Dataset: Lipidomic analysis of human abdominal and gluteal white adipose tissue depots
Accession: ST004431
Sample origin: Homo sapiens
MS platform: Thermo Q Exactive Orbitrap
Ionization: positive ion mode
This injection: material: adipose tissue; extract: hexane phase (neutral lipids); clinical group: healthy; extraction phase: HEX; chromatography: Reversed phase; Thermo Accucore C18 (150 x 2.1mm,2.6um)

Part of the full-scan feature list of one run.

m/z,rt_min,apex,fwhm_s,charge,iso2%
733.538,13.38,4.9e5,11,1,-
621.546,13.38,2.8e5,13,-,-
756.638,13.38,2.3e5,21,-,-
596.610,13.38,1.6e5,11,-,-
727.629,13.38,9.0e4,19,-,-
304.155,13.38,8.7e4,21,-,-
294.215,13.38,8.2e4,19,-,-
633.508,13.43,1.3e6,27,1,-
782.651,13.43,2.6e5,24,1,-
795.727,13.43,9.1e4,40,-,-
667.528,13.47,1.7e6,11,1,25
649.481,13.47,4.4e5,30,1,-
702.490,13.47,3.9e5,13,-,-
683.501,13.47,3.4e5,11,-,-
630.558,13.47,2.9e5,35,-,-
493.351,13.47,1.8e5,321,-,-
916.798,13.47,1.0e5,37,-,-
266.173,13.47,8.3e4,40,-,-
429.261,13.47,7.8e4,32,-,-
491.377,13.47,7.2e4,27,-,-
313.274,13.52,1.6e6,16,1,-
685.499,13.52,1.4e6,13,1,-
656.562,13.52,1.1e6,11,-,-
703.568,13.52,7.4e5,11,-,-
698.614,13.52,6.8e5,11,-,-
595.531,13.52,6.0e5,13,1,-
675.471,13.52,3.6e5,11,1,-
753.487,13.52,3.2e5,11,-,-
677.495,13.52,2.5e5,16,-,-
529.463,13.52,2.0e5,13,-,-
666.568,13.52,1.6e5,24,-,-
783.613,13.52,1.1e5,21,-,-
803.638,13.52,9.8e4,13,-,-
356.289,13.52,8.5e4,93,-,-
333.300,13.52,8.4e4,112,-,-
469.394,13.52,7.9e4,27,-,-
521.383,13.56,3.1e5,200,1,-
275.201,13.56,9.4e4,101,-,-
551.504,13.61,2.0e5,19,-,-
261.112,13.61,9.9e4,88,-,-
476.359,13.61,9.1e4,179,-,-
586.542,13.65,1.1e6,16,-,-
607.471,13.65,3.8e5,14,1,-
358.202,13.65,2.5e5,321,-,-
659.480,13.65,2.4e5,11,-,-
416.374,13.65,1.7e5,315,-,-
474.344,13.65,8.7e4,192,-,-
308.280,13.65,7.8e4,11,-,-
630.620,13.74,1.7e5,13,-,-
388.343,13.74,1.2e5,288,-,-
464.375,13.74,1.1e5,233,-,-
317.886,13.74,8.5e4,13,-,-
272.259,13.79,8.2e5,964,1,-
411.399,13.79,4.0e5,13,-,-
780.672,13.79,3.6e5,19,1,-
752.640,13.79,3.4e5,342,1,-
666.604,13.79,3.4e5,11,-,-
428.426,13.79,3.1e5,11,-,-
806.688,13.79,2.6e5,40,1,-
726.625,13.79,2.6e5,48,1,-
936.824,13.79,2.2e5,11,-,-
337.274,13.79,2.1e5,16,-,-
637.306,13.79,1.8e5,67,-,-
433.332,13.79,1.4e5,136,-,-
698.593,13.79,1.3e5,96,-,-
804.672,13.79,1.2e5,22,-,-
779.660,13.79,1.1e5,93,-,-
573.492,13.79,1.1e5,51,-,-
315.253,13.79,9.1e4,48,-,-
656.579,13.83,5.2e5,32,1,-
626.573,13.83,4.0e5,11,-,-
730.599,13.83,3.9e5,11,-,-
642.567,13.83,3.0e5,16,-,-
631.529,13.83,2.9e5,13,-,-
655.336,13.83,1.6e5,182,-,-
420.319,13.83,1.5e5,75,-,-
531.409,13.83,1.5e5,313,-,-
370.129,13.83,1.1e5,318,-,-
257.190,13.83,1.1e5,131,-,-
682.364,13.83,1.1e5,27,-,-
850.720,13.83,1.1e5,13,-,-
735.553,13.83,1.1e5,35,-,-
411.173,13.83,1.0e5,85,-,-
684.575,13.83,9.5e4,16,-,-
432.281,13.83,8.6e4,32,-,-
289.274,13.83,7.8e4,19,-,-
646.615,13.88,1.3e6,11,1,-
708.614,13.88,8.3e5,19,1,11
668.598,13.88,6.3e5,11,1,-
832.704,13.88,3.3e5,16,1,-
820.703,13.88,1.3e5,19,-,-
259.191,13.88,8.4e4,27,-,-
725.612,13.88,7.9e4,40,-,-
792.673,13.92,1.1e6,24,1,29
578.588,13.92,1.0e6,13,1,-
837.660,13.92,1.8e5,21,-,-
813.602,13.92,1.6e5,16,-,-
514.377,13.92,8.8e4,27,-,-
272.222,13.92,8.7e4,110,-,-
725.519,13.92,7.8e4,13,-,-
